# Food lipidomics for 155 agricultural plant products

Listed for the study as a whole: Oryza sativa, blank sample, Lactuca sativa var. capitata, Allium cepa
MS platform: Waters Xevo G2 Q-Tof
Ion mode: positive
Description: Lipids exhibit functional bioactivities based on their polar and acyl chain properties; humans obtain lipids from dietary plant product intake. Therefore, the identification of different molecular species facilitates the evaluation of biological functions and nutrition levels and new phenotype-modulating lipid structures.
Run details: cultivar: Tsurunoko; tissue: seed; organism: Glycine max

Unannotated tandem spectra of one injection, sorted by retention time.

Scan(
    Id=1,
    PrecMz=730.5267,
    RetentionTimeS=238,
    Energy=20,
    peaks=[(600.5038, 100.0), (599.5027, 44.7), (601.5073, 33.2), (109.0977, 4.6), (123.1184, 3.4), (169.0269, 3.2), (121.1038, 2.6), (184.0763, 2.4), (245.2198, 2.2), (121.0905, 2.1), (107.0864, 2.1), (602.5302, 2.0)]
)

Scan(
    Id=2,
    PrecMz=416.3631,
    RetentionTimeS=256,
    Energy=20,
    peaks=[(151.0762, 100.0), (150.0692, 21.3), (191.1068, 19.9), (152.0776, 10.9), (152.0859, 9.2), (192.0688, 5.8), (122.0750, 4.3), (205.1375, 4.2), (165.0859, 2.7), (123.0803, 2.7), (164.0846, 2.7), (136.0683, 2.6)]
)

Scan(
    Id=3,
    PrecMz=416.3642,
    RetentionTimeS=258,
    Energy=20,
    peaks=[(151.0760, 100.0), (416.3696, 34.6), (191.1075, 23.4), (152.0849, 14.9), (150.0634, 12.4), (152.0768, 10.8), (150.0720, 9.0), (123.0829, 6.4), (122.0777, 4.9), (149.0229, 2.4)]
)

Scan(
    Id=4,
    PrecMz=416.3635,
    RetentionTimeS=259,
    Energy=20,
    peaks=[(151.0785, 100.0), (152.0816, 17.6), (191.1053, 14.9), (150.0650, 13.9), (108.0647, 9.5), (191.1180, 8.7), (374.3046, 8.4), (150.0723, 7.7), (152.0689, 6.0), (163.1472, 5.7), (173.0979, 5.2), (124.0875, 5.1), (123.0795, 4.9), (150.0823, 4.9), (122.0681, 4.7), (163.0747, 4.1), (122.0754, 3.8), (151.0494, 3.6)]
)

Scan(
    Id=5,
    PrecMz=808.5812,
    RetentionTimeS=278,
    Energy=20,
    peaks=[(808.5757, 100.0), (146.9838, 39.3), (625.5181, 39.0), (626.5132, 24.3), (603.5372, 17.0), (749.4946, 11.6), (749.5270, 9.4), (626.4827, 8.7), (604.5205, 7.7), (751.5233, 6.8), (750.5300, 6.3), (264.2405, 3.7), (604.5616, 3.5), (627.5195, 3.3), (626.5490, 3.0), (163.1436, 2.4), (625.4258, 2.3), (109.1045, 2.2)]
)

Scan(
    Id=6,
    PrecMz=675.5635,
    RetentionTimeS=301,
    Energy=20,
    peaks=[(318.1804, 100.0), (299.2617, 51.1), (343.1651, 42.6), (241.0852, 38.3), (379.2842, 38.3)]
)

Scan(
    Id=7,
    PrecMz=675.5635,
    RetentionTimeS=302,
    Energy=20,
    peaks=[(209.1848, 100.0), (379.2846, 83.6), (137.1362, 75.4), (639.4886, 70.5), (261.2231, 68.8), (123.1300, 44.3), (378.2876, 36.1), (380.2994, 34.4), (185.0139, 32.8), (287.2639, 32.8), (341.2830, 32.8), (119.0852, 31.2), (380.3143, 31.2), (597.4742, 31.2), (380.2813, 29.5), (641.5015, 29.5)]
)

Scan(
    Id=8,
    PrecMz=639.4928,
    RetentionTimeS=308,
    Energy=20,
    peaks=[(639.4885, 100.0), (597.3987, 3.0), (266.2551, 2.7), (602.5057, 1.7), (603.5248, 1.7), (148.0939, 1.6), (250.2513, 1.6), (603.5534, 1.3)]
)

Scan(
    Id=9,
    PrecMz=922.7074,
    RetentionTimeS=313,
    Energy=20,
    peaks=[(609.4556, 100.0), (595.4721, 73.7), (869.6616, 58.3), (610.4459, 51.3), (275.1970, 39.2), (887.6807, 39.2), (611.4579, 35.1), (870.6546, 30.5), (889.6754, 28.5), (609.4852, 26.7), (273.1837, 24.4), (592.4713, 21.5), (888.7003, 19.0), (219.1733, 18.1), (349.2472, 18.0), (133.0963, 17.4), (248.1967, 17.3), (149.1301, 16.7)]
)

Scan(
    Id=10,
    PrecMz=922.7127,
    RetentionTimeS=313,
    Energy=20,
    peaks=[(609.4521, 100.0), (595.4731, 46.4), (611.4753, 34.4), (159.1102, 34.3), (275.1999, 22.6), (173.2184, 18.9), (273.1743, 17.1), (219.1728, 16.3), (887.6569, 16.2), (508.3997, 16.0), (596.4731, 15.9), (261.2223, 15.5), (135.1115, 14.8), (257.1858, 13.4), (610.4446, 13.1), (870.6810, 11.8), (119.0891, 11.4), (277.2112, 10.9)]
)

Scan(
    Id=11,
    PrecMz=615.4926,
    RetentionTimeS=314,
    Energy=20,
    peaks=[(615.4891, 100.0), (338.2646, 2.8), (341.2968, 1.9), (557.2065, 1.8), (337.2705, 1.6), (359.2537, 1.4), (314.2806, 1.4), (579.5300, 1.1), (406.8957, 1.1), (338.2789, 1.1), (503.3204, 1.1), (383.4148, 1.0), (259.2507, 0.9), (108.0882, 0.9), (316.2768, 0.8), (313.2770, 0.7), (315.2727, 0.7), (169.0468, 0.7)]
)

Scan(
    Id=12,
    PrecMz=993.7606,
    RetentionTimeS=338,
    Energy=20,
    peaks=[(575.5027, 100.0), (304.2629, 78.3), (306.2775, 70.8), (573.4862, 68.3), (597.4911, 35.5), (282.2782, 35.1), (576.5054, 34.1), (574.5001, 17.0), (598.4880, 16.3), (305.2688, 14.1), (574.4763, 13.7), (307.2780, 10.6), (577.5087, 5.9), (307.2921, 5.7), (283.2832, 5.5), (306.2008, 4.8), (305.2485, 4.7), (976.7457, 4.2)]
)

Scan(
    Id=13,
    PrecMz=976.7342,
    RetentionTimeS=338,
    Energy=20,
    peaks=[(304.2644, 100.0), (575.5001, 89.5), (306.2794, 81.2), (573.4960, 40.9), (573.4736, 38.4), (576.5084, 36.8), (598.4946, 26.3), (574.4937, 24.8), (575.5259, 21.9), (597.5049, 17.5), (597.4788, 17.0), (282.2840, 15.8), (307.2844, 15.5), (305.2697, 14.0), (282.2675, 13.0), (576.4822, 11.1), (305.2578, 11.1), (956.8139, 7.2)]
)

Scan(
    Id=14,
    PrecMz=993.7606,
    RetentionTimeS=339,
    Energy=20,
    peaks=[(575.5002, 100.0), (304.2625, 76.9), (306.2769, 65.2), (573.4871, 53.9), (576.5084, 41.6), (282.2785, 21.9), (597.4808, 20.3), (574.4849, 17.0), (307.2818, 12.7), (305.2715, 11.7), (305.2559, 8.1), (574.4652, 6.5), (976.7397, 5.1), (598.4970, 5.1), (577.5115, 4.9), (283.2876, 4.2), (977.7498, 4.2), (574.5159, 3.8)]
)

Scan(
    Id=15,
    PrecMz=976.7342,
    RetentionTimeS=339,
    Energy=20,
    peaks=[(304.2648, 100.0), (575.5051, 75.0), (306.2791, 70.3), (573.4898, 37.3), (576.5046, 33.8), (573.4651, 29.4), (305.2660, 23.3), (574.4945, 22.2), (597.4857, 19.5), (282.2801, 15.6), (598.4922, 13.9), (576.4245, 10.4), (107.0800, 8.6), (307.2831, 7.7), (577.5229, 6.5), (597.5157, 4.6), (577.4933, 4.4), (579.8663, 4.4)]
)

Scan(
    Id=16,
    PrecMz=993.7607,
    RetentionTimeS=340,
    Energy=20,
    peaks=[(575.5038, 100.0), (304.2624, 95.2), (306.2780, 49.0), (573.4861, 46.9), (576.5056, 43.0), (574.4887, 26.1), (305.2663, 20.7), (282.2733, 15.1), (597.4830, 10.9), (307.2793, 9.6), (976.7444, 5.0), (577.5167, 4.9), (977.7158, 3.7), (283.2704, 3.3), (305.2285, 2.9), (977.7467, 2.6), (598.4891, 2.4), (304.2948, 2.0)]
)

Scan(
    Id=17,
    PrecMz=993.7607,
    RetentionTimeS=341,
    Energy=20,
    peaks=[(575.5045, 100.0), (304.2627, 83.2), (573.4890, 47.8), (306.2809, 35.3), (576.5059, 28.0), (574.4927, 20.6), (307.2817, 11.8), (305.2648, 8.7), (306.2669, 8.2), (282.2820, 6.8), (305.2811, 6.2), (597.4906, 4.4), (305.2546, 4.4), (976.7550, 3.6), (280.2664, 3.4), (976.7170, 3.4), (977.7349, 2.8), (598.4984, 2.6)]
)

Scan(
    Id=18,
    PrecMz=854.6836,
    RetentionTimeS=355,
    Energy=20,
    peaks=[(397.3854, 100.0), (397.3688, 76.3), (398.3871, 47.3), (184.0746, 34.0), (557.4219, 33.6), (599.5032, 30.7), (161.1371, 17.6), (600.5009, 16.9), (399.3810, 13.9), (422.2789, 12.2), (221.1499, 11.9), (395.3641, 11.7), (149.1306, 11.3), (221.2238, 9.8), (147.1167, 8.6), (558.4384, 8.6), (559.4303, 8.2), (221.1589, 8.1)]
)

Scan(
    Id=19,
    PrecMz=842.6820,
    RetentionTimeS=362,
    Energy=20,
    peaks=[(383.3641, 100.0), (384.3682, 30.5), (385.3730, 5.0), (147.1194, 4.3), (175.1480, 3.6), (203.1795, 3.5), (243.2101, 3.4), (149.1311, 3.1), (135.1163, 2.9), (161.1331, 2.5), (189.1620, 2.5), (109.0981, 2.0), (389.2622, 2.0), (123.1155, 2.0)]
)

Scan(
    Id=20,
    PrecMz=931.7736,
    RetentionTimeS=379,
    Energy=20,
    peaks=[(617.5082, 100.0), (599.4951, 55.1), (618.5142, 39.7), (613.4797, 34.2), (600.5095, 34.0), (601.5175, 27.5), (879.7341, 27.4), (897.7572, 24.3), (615.5068, 22.5), (635.5162, 21.2), (895.7495, 19.7), (611.4623, 19.5), (880.7486, 17.1), (337.2759, 16.3), (898.7576, 15.7), (615.4856, 13.7), (771.6166, 13.7), (619.5229, 12.4)]
)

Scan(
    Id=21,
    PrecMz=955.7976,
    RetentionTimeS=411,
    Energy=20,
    peaks=[(305.2407, 100.0), (955.7984, 54.9), (936.7708, 51.0), (613.4665, 41.2), (631.5997, 40.2), (672.5092, 38.2), (923.7849, 37.3), (615.4906, 35.3), (433.0837, 32.3), (468.3827, 27.4), (263.2361, 25.5), (561.4595, 25.5), (109.0991, 24.5), (745.4141, 24.5), (239.1712, 23.5), (611.4685, 23.5), (656.4777, 23.5), (504.4122, 22.5)]
)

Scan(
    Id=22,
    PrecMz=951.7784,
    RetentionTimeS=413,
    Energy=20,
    peaks=[(613.4680, 100.0), (626.4308, 51.5), (305.2516, 39.4), (306.2538, 36.4), (334.2446, 33.3), (163.1492, 30.3), (597.4813, 30.3), (107.0845, 27.3), (321.3881, 27.3), (879.7673, 27.3), (935.6721, 27.3)]
)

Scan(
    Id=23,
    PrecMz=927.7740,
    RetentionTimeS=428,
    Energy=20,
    peaks=[(317.2446, 100.0), (612.4951, 66.7), (601.5143, 63.2), (927.7660, 60.5), (893.7700, 59.3), (615.5045, 50.0), (598.5080, 48.2), (894.7732, 48.2), (597.5032, 45.6), (157.1073, 43.9), (337.2471, 41.2), (599.5177, 41.2), (339.2960, 40.4), (184.0703, 38.6), (890.7225, 38.6), (631.5170, 37.7), (869.7065, 37.7), (613.5240, 36.0)]
)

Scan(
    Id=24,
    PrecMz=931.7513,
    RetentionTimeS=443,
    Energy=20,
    peaks=[(896.7954, 100.0), (277.2465, 86.7), (600.4825, 58.3), (601.5201, 51.7), (633.5019, 46.7), (881.7373, 46.7), (678.4122, 45.0), (288.2509, 40.8), (353.3087, 39.2), (895.8014, 37.5), (605.5664, 34.2), (899.7570, 34.2), (616.5222, 30.8), (559.4307, 29.2), (929.8380, 27.5), (615.5577, 25.8), (123.1134, 24.2), (479.3967, 23.3)]
)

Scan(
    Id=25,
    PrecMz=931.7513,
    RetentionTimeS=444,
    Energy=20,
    peaks=[(576.5012, 100.0), (895.7517, 68.7), (613.5347, 68.3), (896.7344, 45.4), (461.5114, 44.0), (613.5165, 42.7), (895.7979, 41.4), (931.7503, 38.2), (898.7936, 28.7), (339.2822, 28.0), (602.5198, 22.0), (599.5007, 21.3), (333.2383, 20.0), (897.7590, 20.0), (245.2365, 18.7), (601.5604, 18.0), (113.0986, 16.0), (673.5605, 14.0)]
)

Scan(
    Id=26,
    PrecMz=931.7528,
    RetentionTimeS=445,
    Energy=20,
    peaks=[(931.7543, 100.0), (601.5184, 59.7), (261.2341, 51.9), (896.7824, 43.1), (152.1532, 37.0), (575.4786, 32.0), (929.7321, 31.5), (235.2519, 29.3), (895.7957, 27.6), (515.4103, 22.6), (897.7446, 22.6), (895.7596, 22.1), (599.4825, 20.4), (884.7788, 20.4), (630.5234, 19.9), (223.1727, 18.8), (333.2839, 18.2), (617.5597, 18.2)]
)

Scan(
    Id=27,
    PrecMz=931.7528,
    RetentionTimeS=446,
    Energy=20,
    peaks=[(607.5613, 100.0), (277.2961, 61.1), (768.2924, 48.1), (175.1452, 45.8), (929.7797, 43.5), (896.6991, 35.1), (558.5112, 31.3), (931.7441, 29.0), (147.1165, 26.7), (339.2694, 26.0), (577.4876, 26.0), (896.7467, 26.0), (913.8322, 26.0), (615.5413, 24.3), (627.6501, 23.7), (616.4976, 22.9), (591.5334, 22.1), (896.7898, 21.4)]
)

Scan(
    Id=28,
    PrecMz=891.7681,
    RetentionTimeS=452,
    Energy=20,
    peaks=[(617.5121, 100.0), (575.4993, 58.1), (618.5166, 46.4), (593.5154, 25.9), (261.2191, 22.9), (573.4783, 20.6), (576.5029, 20.2), (579.5309, 18.7), (603.5266, 16.7), (593.4920, 15.0), (594.5154, 14.1), (577.5194, 12.5), (578.5128, 10.9), (619.5153, 10.1), (243.2094, 9.4), (601.5195, 9.3), (857.7346, 8.5), (574.4835, 8.5)]
)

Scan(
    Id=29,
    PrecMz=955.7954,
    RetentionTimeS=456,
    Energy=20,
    peaks=[(359.0847, 100.0), (898.6935, 22.0), (620.4719, 14.1), (303.2329, 12.7), (617.4718, 8.2), (772.3041, 8.2), (573.4641, 7.9), (922.7516, 7.9), (459.3443, 7.6), (893.7135, 7.6), (359.1335, 7.0), (571.4468, 6.2), (545.4772, 5.9), (613.4719, 5.9), (897.6924, 5.9), (599.5055, 5.6), (921.7969, 5.6), (914.6714, 5.4)]
)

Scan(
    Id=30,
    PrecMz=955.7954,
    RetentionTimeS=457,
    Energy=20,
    peaks=[(898.6847, 100.0), (935.8009, 84.8), (921.7793, 62.8), (955.7991, 44.0), (175.1488, 40.8), (440.2227, 40.8), (703.3782, 33.5), (858.3428, 33.5), (899.7014, 31.4), (613.4646, 27.2), (896.7515, 26.2), (679.7166, 24.1), (896.7164, 24.1), (165.1695, 23.0), (897.6887, 22.0), (677.3804, 20.9), (701.3658, 20.9), (898.7218, 20.9)]
)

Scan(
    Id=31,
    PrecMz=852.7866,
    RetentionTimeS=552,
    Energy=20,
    peaks=[(578.5222, 100.0), (577.5164, 64.7), (552.5075, 33.9), (551.5021, 26.5), (579.5201, 24.6), (239.2364, 5.5), (553.5067, 5.2), (580.5306, 3.5), (240.2332, 2.5), (109.1029, 2.5)]
)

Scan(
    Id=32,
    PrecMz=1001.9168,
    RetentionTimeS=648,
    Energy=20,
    peaks=[(702.6427, 100.0), (999.8748, 85.1), (983.8699, 83.3), (701.6447, 61.2), (1001.9088, 50.5), (135.1129, 41.1), (600.4862, 40.3), (139.1417, 36.9), (600.5342, 31.2), (448.3525, 30.6), (702.6776, 30.1), (982.9003, 30.1), (149.1308, 27.8), (703.6402, 26.7), (704.6699, 26.1), (999.9393, 26.1), (245.2276, 25.5), (599.5397, 25.5)]
)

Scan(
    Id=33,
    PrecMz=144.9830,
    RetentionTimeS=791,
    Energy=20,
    peaks=[(119.6470, 100.0)]
)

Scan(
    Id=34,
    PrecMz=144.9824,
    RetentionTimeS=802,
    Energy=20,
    peaks=[(103.9520, 100.0)]
)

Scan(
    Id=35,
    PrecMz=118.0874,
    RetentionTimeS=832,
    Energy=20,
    peaks=[(118.0892, 100.0), (115.1727, 70.0)]
)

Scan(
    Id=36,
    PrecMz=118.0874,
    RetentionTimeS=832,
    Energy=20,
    peaks=[(118.0844, 100.0)]
)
